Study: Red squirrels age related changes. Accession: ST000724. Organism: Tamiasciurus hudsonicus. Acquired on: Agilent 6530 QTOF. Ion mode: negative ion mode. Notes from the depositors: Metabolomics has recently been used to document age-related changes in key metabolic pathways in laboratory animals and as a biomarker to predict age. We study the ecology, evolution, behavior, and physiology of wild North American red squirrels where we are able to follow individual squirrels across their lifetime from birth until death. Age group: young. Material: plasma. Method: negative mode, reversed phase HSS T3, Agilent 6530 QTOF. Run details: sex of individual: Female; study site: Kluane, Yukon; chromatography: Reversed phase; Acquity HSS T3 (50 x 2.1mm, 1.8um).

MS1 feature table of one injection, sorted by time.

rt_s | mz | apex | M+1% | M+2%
1572 | 102.940 | 3.8e3 | - | -
1575 | 391.226 | 2.4e3 | 31 | -
1576 | 846.622 | 1.9e3 | 52 | -
1577 | 164.923 | 2.0e3 | - | -
1582 | 249.843 | 2.0e3 | - | -
1589 | 173.928 | 4.8e3 | - | -
1589 | 102.934 | 3.5e3 | - | -
1589 | 818.629 | 2.5e3 | 55 | 21
1590 | 102.954 | 2.4e3 | - | -
1591 | 831.654 | 2.1e3 | - | -
1595 | 164.923 | 1.8e3 | - | -
1598 | 857.675 | 3.5e3 | 54 | 22
1600 | 391.227 | 2.2e3 | - | -
1601 | 479.320 | 2.5e3 | - | -
1603 | 102.934 | 3.5e3 | - | -
1606 | 102.941 | 3.5e3 | - | -
1607 | 480.318 | 1.7e3 | - | -
1608 | 259.872 | 2.0e3 | - | -
1608 | 132.941 | 5.7e3 | - | -
1610 | 284.878 | 2.7e3 | - | -
1610 | 860.635 | 1.8e3 | - | -
1612 | 230.870 | 3.2e3 | - | -
1618 | 183.856 | 2.0e3 | - | -
1625 | 599.320 | 7.7e3 | 34 | -
1626 | 655.508 | 4.1e3 | 48 | 53
1630 | 218.957 | 1.7e3 | - | -
1630 | 102.941 | 3.4e3 | - | -
1630 | 417.240 | 2.7e3 | 26 | -
1635 | 164.923 | 2.0e3 | - | -
1640 | 511.304 | 2.0e3 | - | -
1641 | 742.540 | 1.8e3 | - | -
1652 | 860.538 | 6.0e3 | 34 | -
1657 | 102.940 | 3.3e3 | - | -
1657 | 859.534 | 1.1e4 | - | -
1657 | 927.523 | 1.6e3 | 64 | -
1660 | 102.943 | 3.0e3 | - | -
1680 | 132.941 | 4.9e3 | - | -
1684 | 102.942 | 3.1e3 | - | -
1687 | 164.924 | 2.1e3 | - | -
1691 | 230.871 | 2.9e3 | - | -
1698 | 101.024 | 2.8e3 | - | -
1702 | 102.943 | 3.3e3 | - | -
1704 | 164.923 | 2.0e3 | - | -
1707 | 173.928 | 4.1e3 | - | -
1708 | 101.025 | 2.9e3 | - | -
1711 | 493.336 | 1.9e3 | - | -
1715 | 164.924 | 1.9e3 | - | -
1716 | 132.939 | 4.9e3 | - | -
1720 | 102.942 | 3.2e3 | - | -
1722 | 164.926 | 2.2e3 | - | -
1724 | 284.878 | 2.1e3 | - | -
1726 | 102.945 | 2.6e3 | - | -
1726 | 164.923 | 2.1e3 | - | -
1730 | 218.958 | 2.0e3 | - | -
1738 | 132.940 | 4.0e3 | - | -
1743 | 419.257 | 1.8e3 | 28 | -
1750 | 102.945 | 3.0e3 | - | -
1769 | 230.872 | 2.1e3 | - | -
1772 | 284.877 | 1.9e3 | - | -
